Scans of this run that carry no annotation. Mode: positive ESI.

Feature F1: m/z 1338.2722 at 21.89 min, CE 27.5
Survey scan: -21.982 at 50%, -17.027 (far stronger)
680.6359; 1000 | 312.2902; 443 | 369.3536; 131 | 370.3578; 109
371.3593; 92 | 147.1183; 54 | 383.3654; 50 | 175.1496; 49
879.2600; 44 | 1075.9576; 43 | 161.1334; 41 | 208.9037; 41
97.1014; 39

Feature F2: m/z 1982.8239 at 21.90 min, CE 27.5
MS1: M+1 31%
673.5917; 1000 | 369.3527; 497 | 680.6351; 429 | 305.2458; 417
674.5952; 293 | 370.3555; 206 | 312.2897; 184 | 681.6387; 131
161.1328; 99 | 371.3600; 92 | 147.1172; 78 | 175.1479; 45
306.2490; 41 | 149.1330; 36 | 189.1644; 34 | 369.3983; 32
257.2272; 28 | 243.2114; 26 | 746.3973; 23 | 287.2743; 21
203.1804; 21 | 259.2417; 21 | 217.1949; 21 | 244.2140; 21
233.2260; 21

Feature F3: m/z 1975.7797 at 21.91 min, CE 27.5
673.5917; 1000 | 369.3525; 488 | 305.2457; 365 | 674.5939; 208
370.3557; 129 | 161.1329; 56 | 371.3590; 55 | 147.1172; 48
306.2505; 42 | 243.2119; 39 | 175.1492; 33 | 189.1648; 25
149.1327; 21

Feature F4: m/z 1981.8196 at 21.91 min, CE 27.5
673.5917; 1000 | 369.3529; 969 | 370.3560; 880 | 680.6367; 356
371.3596; 301 | 305.2451; 255 | 147.1172; 192 | 161.1330; 163
312.2911; 144 | 243.2125; 81 | 372.3646; 77 | 175.1491; 74
148.1209; 73 | 679.6330; 72 | 215.1807; 61 | 257.2275; 58
162.1363; 57 | 203.1808; 55 | 149.1328; 54 | 673.7047; 51
287.2735; 45 | 244.2138; 44 | 674.6000; 44 | 233.2272; 43
217.1961; 41 | 229.1957; 39 | 189.1640; 39 | 259.2439; 35

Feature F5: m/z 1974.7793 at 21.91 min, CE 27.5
673.5913; 1000 | 369.3526; 766 | 370.3560; 675 | 305.2458; 325
371.3591; 271 | 161.1330; 156 | 147.1171; 142 | 243.2124; 77
149.1330; 64 | 175.1494; 54 | 203.1800; 49 | 259.2430; 47
148.1203; 45 | 229.1959; 45 | 372.3660; 44 | 369.3970; 44
217.1971; 42 | 673.7047; 42 | 244.2153; 42 | 257.2290; 39
233.2268; 38 | 287.2751; 37 | 189.1644; 36 | 215.1804; 34
162.1361; 33 | 1062.9873; 29 | 890.4827; 28 | 273.2584; 28

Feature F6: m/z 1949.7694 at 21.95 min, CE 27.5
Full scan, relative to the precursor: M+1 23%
673.5916; 1000 | 305.2458; 385 | 369.3525; 295 | 674.5952; 265
370.3555; 106 | 371.3589; 49 | 147.1172; 42 | 161.1332; 40
306.2485; 35 | 647.5724; 32 | 175.1480; 24 | 135.1165; 24
279.2301; 21

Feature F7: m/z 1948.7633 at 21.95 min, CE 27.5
673.5914; 1000 | 369.3526; 596 | 370.3558; 483 | 305.2458; 346
371.3586; 196 | 147.1173; 102 | 161.1328; 88 | 243.2109; 60
175.1486; 57 | 135.1172; 56 | 259.2422; 46 | 162.1356; 40
149.1324; 38 | 647.5771; 35 | 372.3633; 34 | 287.2741; 32
215.1794; 31 | 148.1204; 31 | 233.2269; 30 | 244.2147; 29
189.1637; 27 | 671.5776; 25 | 165.1637; 25 | 229.1960; 23
288.2770; 21 | 203.1799; 21

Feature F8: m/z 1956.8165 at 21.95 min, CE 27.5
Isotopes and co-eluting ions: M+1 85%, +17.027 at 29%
673.5923; 1000 | 680.6352; 992 | 305.2462; 417 | 369.3532; 403
312.2899; 384 | 674.5941; 338 | 681.6390; 322 | 370.3555; 194
647.5784; 80 | 161.1328; 62 | 371.3596; 60 | 147.1167; 57
679.6320; 57 | 279.2299; 51 | 149.1329; 46 | 135.1168; 45
306.2493; 44 | 648.5881; 39 | 175.1489; 36 | 680.5167; 33
203.1798; 31 | 243.2109; 27 | 1668.7611; 27 | 247.2422; 24
1542.8989; 24 | 189.1639; 23 | 1025.0334; 23 | 566.7273; 23

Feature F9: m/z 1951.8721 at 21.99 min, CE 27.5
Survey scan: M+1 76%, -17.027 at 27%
369.3526; 1000 | 673.5918; 176 | 674.5950; 171 | 370.3555; 166
147.1172; 114 | 161.1330; 113 | 305.2460; 94 | 135.1172; 73
675.5988; 72 | 243.2114; 59 | 175.1484; 54 | 149.1330; 44
215.1802; 41 | 233.2275; 40 | 257.2273; 40 | 203.1801; 39
287.2746; 39 | 259.2427; 36 | 306.2500; 33 | 189.1641; 32
273.2583; 26 | 229.1949; 24 | 247.2420; 22 | 219.2111; 21
179.1800; 21

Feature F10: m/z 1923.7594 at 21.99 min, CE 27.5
673.5917; 1000 | 305.2459; 377 | 674.5956; 292 | 647.5761; 255
369.3526; 214 | 279.2301; 124 | 370.3559; 100 | 648.5786; 59
371.3604; 44 | 161.1331; 40 | 306.2493; 37 | 147.1172; 35
135.1163; 23 | 175.1478; 22

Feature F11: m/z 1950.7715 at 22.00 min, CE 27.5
369.3526; 1000 | 673.5914; 871 | 674.5952; 600 | 305.2459; 416
675.6001; 113 | 161.1330; 107 | 147.1172; 94 | 306.2490; 81
370.3548; 67 | 135.1170; 58 | 243.2119; 56 | 175.1482; 53
647.5787; 50 | 215.1801; 48 | 149.1326; 47 | 259.2430; 45
287.2744; 39 | 279.2292; 36 | 233.2273; 34 | 257.2271; 34
189.1643; 33 | 217.1955; 25 | 648.5833; 24 | 203.1801; 23
229.1972; 23 | 273.2580; 20

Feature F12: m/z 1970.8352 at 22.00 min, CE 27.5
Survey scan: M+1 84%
369.3525; 1000 | 370.3558; 162 | 680.6348; 119 | 687.6110; 106
147.1170; 101 | 161.1331; 100 | 243.2107; 59 | 215.1800; 59
175.1486; 57 | 287.2744; 51 | 673.5906; 49 | 149.1325; 42
305.2452; 42 | 681.6381; 40 | 312.2885; 37 | 257.2266; 37
189.1643; 35 | 273.2586; 35 | 217.1941; 34 | 674.5923; 34
259.2439; 32 | 233.2280; 31 | 1562.7501; 30 | 229.1961; 30
976.0804; 28 | 219.2097; 28 | 205.1955; 28 | 676.6031; 28

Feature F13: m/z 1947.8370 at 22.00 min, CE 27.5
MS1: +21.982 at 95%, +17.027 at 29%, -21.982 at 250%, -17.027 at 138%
369.3525; 1000 | 370.3556; 648 | 371.3595; 194 | 161.1330; 194
147.1172; 154 | 383.3675; 141 | 135.1173; 122 | 175.1487; 97
243.2112; 86 | 149.1330; 86 | 215.1797; 61 | 233.2266; 60
203.1799; 56 | 287.2742; 54 | 257.2264; 48 | 384.3727; 45
189.1643; 45 | 671.5799; 43 | 148.1200; 37 | 229.1962; 37
259.2427; 36 | 244.2158; 35 | 217.1951; 33 | 245.2261; 33
247.2430; 31 | 219.2116; 28 | 165.1637; 26 | 179.1799; 26

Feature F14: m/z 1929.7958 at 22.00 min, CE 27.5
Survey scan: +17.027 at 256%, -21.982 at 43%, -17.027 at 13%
680.6354; 1000 | 369.3514; 384 | 370.3564; 359 | 312.2889; 272
647.5757; 255 | 371.3612; 123 | 161.1328; 109 | 147.1163; 88
279.2304; 81 | 679.6282; 69 | 1403.0952; 68 | 149.1333; 59
677.6201; 56 | 311.2828; 46 | 135.1168; 39 | 164.0073; 29
137.3097; 29

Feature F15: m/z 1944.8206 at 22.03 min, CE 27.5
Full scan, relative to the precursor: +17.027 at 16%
369.3525; 1000 | 370.3558; 162 | 161.1329; 101 | 147.1173; 94
680.6390; 90 | 243.2112; 73 | 135.1174; 67 | 175.1490; 58
215.1796; 42 | 259.2424; 40 | 287.2745; 39 | 189.1641; 38
149.1325; 36 | 233.2266; 33 | 247.2430; 30 | 257.2267; 29
273.2592; 29 | 203.1800; 28 | 219.2106; 22

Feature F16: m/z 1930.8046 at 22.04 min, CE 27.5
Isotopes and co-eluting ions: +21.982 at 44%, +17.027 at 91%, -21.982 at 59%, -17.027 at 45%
680.6359; 1000 | 312.2898; 299 | 681.6381; 257 | 369.3501; 242
647.5759; 232 | 279.2303; 91 | 1502.5397; 64 | 1065.2031; 63
370.3601; 59 | 1099.1425; 59 | 988.3522; 50 | 229.1957; 41
381.7002; 41 | 243.8306; 39 | 161.1323; 38 | 205.7374; 35
191.9284; 32 | 152.3763; 31 | 150.5474; 28 | 147.1171; 28
140.3115; 27

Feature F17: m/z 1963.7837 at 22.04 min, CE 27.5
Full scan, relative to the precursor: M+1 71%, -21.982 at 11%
673.5927; 1000 | 687.6073; 702 | 305.2455; 548 | 674.5983; 267
369.3516; 256 | 680.6411; 176 | 688.6127; 115 | 370.3550; 83
668.8002; 71 | 147.1168; 64 | 383.3711; 64 | 647.5783; 62
1025.9873; 62 | 633.5208; 59 | 402.3818; 50 | 351.5355; 48
313.4644; 47 | 271.1953; 46 | 201.4856; 44 | 156.6899; 39
149.1330; 38 | 161.1344; 37 | 136.7400; 30

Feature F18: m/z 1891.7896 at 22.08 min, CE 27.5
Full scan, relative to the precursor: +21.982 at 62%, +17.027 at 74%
369.3529; 1000 | 370.3549; 173 | 147.1167; 96 | 161.1329; 86
175.1479; 65 | 135.1168; 61 | 149.1327; 51 | 243.2103; 45
259.2422; 42 | 524.8677; 41 | 643.1021; 39 | 133.1010; 32
261.5950; 31 | 228.0063; 30 | 241.0993; 29 | 204.4807; 29
298.1311; 27 | 159.5703; 23 | 159.9443; 23 | 148.6487; 21

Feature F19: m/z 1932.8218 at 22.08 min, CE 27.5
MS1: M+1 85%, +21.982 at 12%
369.3526; 1000 | 383.3680; 273 | 370.3550; 122 | 161.1327; 114
147.1168; 104 | 175.1484; 83 | 243.2108; 81 | 135.1167; 79
680.6437; 79 | 149.1327; 72 | 257.2283; 57 | 384.3705; 44
233.2264; 44 | 259.2431; 42 | 312.2884; 37 | 215.1799; 37
287.2746; 37 | 203.1802; 34 | 133.1008; 34 | 681.6352; 32
731.1314; 30 | 235.2434; 27 | 493.4447; 27 | 193.1953; 27
388.9895; 26 | 317.3717; 26 | 245.2279; 26 | 207.2112; 24

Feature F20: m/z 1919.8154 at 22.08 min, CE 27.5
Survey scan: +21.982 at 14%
369.3526; 1000 | 370.3568; 210 | 161.1331; 116 | 147.1166; 87
135.1166; 83 | 383.3686; 74 | 175.1482; 65 | 243.2123; 64
215.1790; 58 | 203.1796; 46 | 189.1643; 41 | 287.2744; 37
1790.3291; 35 | 229.1961; 35 | 133.1019; 33 | 247.2423; 30
163.1484; 30 | 257.2260; 29 | 217.1939; 29 | 149.1326; 29
259.2407; 29 | 209.0738; 24 | 233.9565; 22 | 219.2101; 22
207.7158; 21

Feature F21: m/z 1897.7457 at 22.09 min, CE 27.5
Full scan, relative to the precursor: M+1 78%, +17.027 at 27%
647.5788; 1000 | 279.2295; 670 | 648.5835; 428 | 369.3530; 290
631.8173; 276 | 161.0526; 183

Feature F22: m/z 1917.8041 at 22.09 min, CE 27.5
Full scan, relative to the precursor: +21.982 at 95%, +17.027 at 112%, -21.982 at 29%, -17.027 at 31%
369.3525; 1000 | 934.2733; 123 | 891.9323; 113 | 875.2822; 112
1474.7024; 110 | 805.4415; 109 | 405.7916; 102 | 500.4942; 94
147.1175; 92 | 457.3119; 89 | 292.1372; 88 | 161.1333; 85
454.1624; 85 | 181.9425; 76 | 135.1165; 68 | 233.1921; 67
177.5474; 64 | 134.8162; 50

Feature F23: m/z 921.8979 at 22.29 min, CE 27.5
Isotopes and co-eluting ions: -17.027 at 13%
71.0858; 1000 | 91.9538; 890 | 91.9489; 844 | 85.1017; 680
335.8008; 613 | 533.3939; 573 | 498.4217; 510 | 97.1026; 439
105.1260; 423

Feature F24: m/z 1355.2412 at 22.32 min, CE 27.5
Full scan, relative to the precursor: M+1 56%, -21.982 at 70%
702.6248; 1000 | 701.6221; 812 | 333.2766; 628 | 382.4673; 438
877.3456; 416 | 1030.0309; 405 | 283.9086; 394 | 370.1487; 393
473.0815; 370 | 496.4743; 355 | 614.3366; 354 | 316.1133; 314

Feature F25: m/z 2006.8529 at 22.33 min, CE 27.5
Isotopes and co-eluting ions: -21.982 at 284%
701.6295; 1000 | 333.2777; 767 | 1087.4473; 446 | 537.1653; 430
494.6962; 314 | 360.7849; 289 | 214.3551; 272 | 169.0676; 249
152.1350; 214 | 168.8307; 209

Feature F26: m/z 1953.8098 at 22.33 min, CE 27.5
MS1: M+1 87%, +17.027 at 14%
675.6082; 1000 | 1237.7976; 644 | 676.6116; 624 | 914.5270; 605
307.2619; 495 | 275.4155; 471 | 214.7840; 372 | 154.7375; 300

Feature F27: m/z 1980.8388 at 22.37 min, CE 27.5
675.6073; 1000 | 307.2610; 505 | 676.6112; 313 | 369.3515; 220
716.6328; 69 | 370.3574; 62 | 1370.1794; 48 | 308.2644; 47
147.1172; 43 | 673.5995; 43 | 884.8174; 39 | 1210.8833; 39
161.1332; 38 | 853.5292; 38 | 762.0894; 36 | 856.9391; 34
462.2186; 32 | 307.2961; 31 | 149.1331; 29 | 287.2788; 27
168.7027; 26

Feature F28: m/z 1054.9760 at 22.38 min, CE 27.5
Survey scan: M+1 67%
91.9541; 1000 | 95.0857; 862 | 601.5175; 708 | 757.7133; 699
755.6938; 549 | 91.9482; 530 | 184.0749; 491 | 81.0703; 400
97.1015; 387 | 83.0858; 369 | 265.0842; 360 | 627.3495; 332
94.1224; 287

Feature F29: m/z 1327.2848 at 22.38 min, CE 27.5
91.9536; 1000 | 369.3527; 949 | 370.3569; 905 | 673.5880; 685
674.5908; 678 | 305.2453; 597 | 623.7815; 405 | 95.0857; 355
676.5901; 344 | 952.3490; 342 | 836.3767; 329 | 153.0508; 266
93.0752; 262

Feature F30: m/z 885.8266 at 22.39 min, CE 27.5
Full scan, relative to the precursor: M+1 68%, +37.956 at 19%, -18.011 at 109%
91.9529; 1000 | 93.0369; 500 | 760.5913; 277 | 478.2269; 266
652.4149; 253 | 418.9555; 248 | 690.5237; 239 | 130.1456; 237
198.0748; 235 | 243.8568; 234 | 81.0698; 208

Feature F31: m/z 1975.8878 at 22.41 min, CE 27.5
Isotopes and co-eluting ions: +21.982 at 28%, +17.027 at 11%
369.3522; 1000 | 161.1325; 135 | 370.3550; 132 | 1688.4279; 114
1122.1512; 109 | 147.1170; 106 | 1815.6544; 98 | 419.2650; 94
1234.0586; 90 | 744.1616; 82 | 354.9036; 81 | 483.0901; 77
646.8553; 76 | 300.1522; 69 | 327.7730; 69 | 216.3882; 62
154.7848; 59 | 193.7011; 58 | 247.5087; 57 | 162.6907; 54
253.8455; 53 | 149.1330; 51 | 189.1645; 49

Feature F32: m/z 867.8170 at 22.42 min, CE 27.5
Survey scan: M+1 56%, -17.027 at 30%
867.8152; 1000 | 91.9535; 689 | 526.9849; 230 | 629.5150; 188
546.8752; 187 | 135.0199; 163

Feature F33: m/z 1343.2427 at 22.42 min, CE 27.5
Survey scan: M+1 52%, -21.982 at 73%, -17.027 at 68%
369.3546; 1000 | 920.0786; 666 | 675.6041; 600 | 983.9748; 567
580.1755; 544 | 725.8986; 542 | 214.9775; 529 | 139.8469; 512
465.3824; 510 | 540.6227; 488 | 229.8932; 487

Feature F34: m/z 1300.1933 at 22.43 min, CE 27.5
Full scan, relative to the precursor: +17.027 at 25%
91.9484; 1000 | 91.9544; 881 | 1219.3394; 597 | 982.0786; 561
792.1237; 552 | 292.0415; 539 | 153.8515; 537 | 321.9499; 521
415.2381; 509 | 689.4541; 502 | 510.3462; 489

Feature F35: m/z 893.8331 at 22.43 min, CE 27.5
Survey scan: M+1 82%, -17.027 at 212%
893.8370; 1000 | 91.9498; 917 | 784.5964; 196 | 199.0915; 171
421.1747; 170 | 798.0722; 169 | 63.9255; 119

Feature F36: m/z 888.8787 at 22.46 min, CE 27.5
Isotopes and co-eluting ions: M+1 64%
83.0857; 1000 | 91.9542; 981 | 69.0703; 659 | 91.9478; 639
71.0860; 520 | 591.6065; 451 | 97.1014; 382 | 111.1172; 327
556.8126; 316 | 210.1537; 300 | 542.3400; 295

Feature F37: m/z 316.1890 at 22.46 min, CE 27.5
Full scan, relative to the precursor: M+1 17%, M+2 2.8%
316.1894; 1000 | 91.9513; 151 | 256.2628; 71 | 259.7849; 40
142.0962; 39 | 201.1839; 35 | 108.1334; 32

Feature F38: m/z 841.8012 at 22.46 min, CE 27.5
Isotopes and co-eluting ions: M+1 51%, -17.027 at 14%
841.7947; 1000 | 91.9510; 780 | 236.0912; 383 | 632.3093; 372
474.5196; 367 | 283.0949; 299 | 102.8963; 280

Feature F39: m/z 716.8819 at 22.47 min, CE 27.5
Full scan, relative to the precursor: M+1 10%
91.9531; 1000 | 240.9687; 778 | 226.9531; 537 | 91.9477; 418
381.4078; 411 | 545.1575; 408 | 232.0269; 396

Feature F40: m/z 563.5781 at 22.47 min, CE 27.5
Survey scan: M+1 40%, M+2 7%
91.9499; 1000 | 83.0861; 577 | 97.1016; 555 | 85.1015; 421
71.0856; 350 | 59.9323; 317 | 69.0703; 303 | 120.0522; 292

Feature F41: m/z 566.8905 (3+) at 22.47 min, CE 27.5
226.9526; 1000 | 1325.7783; 791 | 504.6317; 771 | 1691.3025; 752
702.4674; 678 | 765.0428; 669 | 401.5722; 639 | 708.3638; 616
684.3663; 597 | 351.1713; 584 | 259.2458; 514 | 228.8984; 492
286.0639; 465 | 170.9705; 420 | 167.0845; 412 | 172.6615; 381
182.0189; 361 | 169.8216; 342 | 155.6557; 330

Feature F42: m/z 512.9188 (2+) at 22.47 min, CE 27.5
681.7670; 1000 | 91.9503; 921 | 273.4756; 794 | 246.1225; 770
139.7944; 736 | 196.0544; 711 | 158.0713; 668 | 111.3624; 652

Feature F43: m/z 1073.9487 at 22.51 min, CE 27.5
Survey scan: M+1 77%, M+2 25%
1073.9491; 1000 | 91.9544; 221 | 91.9484; 198 | 647.3279; 139
314.0819; 114 | 404.0007; 112 | 793.6912; 110 | 172.1975; 109
100.9411; 90

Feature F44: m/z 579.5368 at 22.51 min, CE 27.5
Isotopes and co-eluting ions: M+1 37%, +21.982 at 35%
579.5310; 1000 | 57.0704; 766 | 95.0861; 575 | 85.1015; 572
71.0860; 556 | 91.9490; 551 | 109.1015; 507 | 91.9546; 482
81.0703; 466 | 83.0856; 403 | 108.8918; 308 | 397.0833; 295
341.2602; 281 | 130.8464; 279 | 449.5314; 276 | 69.0701; 252
102.9576; 249 | 67.0545; 221

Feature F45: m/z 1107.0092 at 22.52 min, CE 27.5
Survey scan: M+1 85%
91.9509; 1000 | 297.8452; 658 | 95.0856; 585 | 826.1840; 580
642.9125; 566 | 332.8693; 512 | 685.4909; 495 | 597.4860; 488

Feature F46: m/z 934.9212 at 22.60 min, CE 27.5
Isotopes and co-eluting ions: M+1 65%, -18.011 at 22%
91.9541; 1000 | 71.0858; 806 | 85.1017; 605 | 240.9691; 551
226.9534; 483 | 769.6859; 402 | 353.8839; 398 | 526.1488; 385
512.3777; 366 | 419.2630; 349 | 173.1983; 332 | 89.9702; 308

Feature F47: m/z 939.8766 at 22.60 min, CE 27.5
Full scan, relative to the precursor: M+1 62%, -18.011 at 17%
939.8702; 1000 | 91.9543; 325 | 91.9481; 151 | 779.3257; 119
735.9905; 101 | 569.6437; 92 | 461.4409; 87 | 83.8788; 75

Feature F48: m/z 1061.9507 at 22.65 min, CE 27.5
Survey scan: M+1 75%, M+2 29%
1061.9418; 1000 | 91.9488; 199 | 551.6347; 186 | 684.1655; 164
334.9426; 152 | 414.8221; 141

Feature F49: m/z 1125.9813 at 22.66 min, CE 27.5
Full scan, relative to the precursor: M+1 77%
1125.9663; 1000 | 91.9490; 953 | 91.9552; 333 | 926.3058; 249
771.8754; 240 | 88.9057; 210 | 633.8649; 209

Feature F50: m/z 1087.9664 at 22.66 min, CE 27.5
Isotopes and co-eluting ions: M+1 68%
1087.9663; 1000 | 91.9493; 706 | 559.4591; 212 | 381.1620; 194
202.1001; 186 | 81.9072; 179 | 94.9812; 173 | 115.8439; 154

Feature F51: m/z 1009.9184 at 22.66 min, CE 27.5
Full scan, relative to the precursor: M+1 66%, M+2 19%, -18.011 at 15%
1009.9166; 1000 | 91.9498; 762 | 934.1890; 229 | 535.5204; 211
580.9745; 211 | 872.2248; 189 | 91.1215; 182 | 176.8525; 182
144.8612; 180 | 154.1056; 180 | 90.9043; 166

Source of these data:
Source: Mus musculus
MS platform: Thermo Q Exactive Orbitrap
Study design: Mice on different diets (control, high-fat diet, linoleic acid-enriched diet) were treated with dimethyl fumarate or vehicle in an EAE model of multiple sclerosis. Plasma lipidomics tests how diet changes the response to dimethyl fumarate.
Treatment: dimethyl fumarate
Medium: control diet
Material: blood plasma
Sample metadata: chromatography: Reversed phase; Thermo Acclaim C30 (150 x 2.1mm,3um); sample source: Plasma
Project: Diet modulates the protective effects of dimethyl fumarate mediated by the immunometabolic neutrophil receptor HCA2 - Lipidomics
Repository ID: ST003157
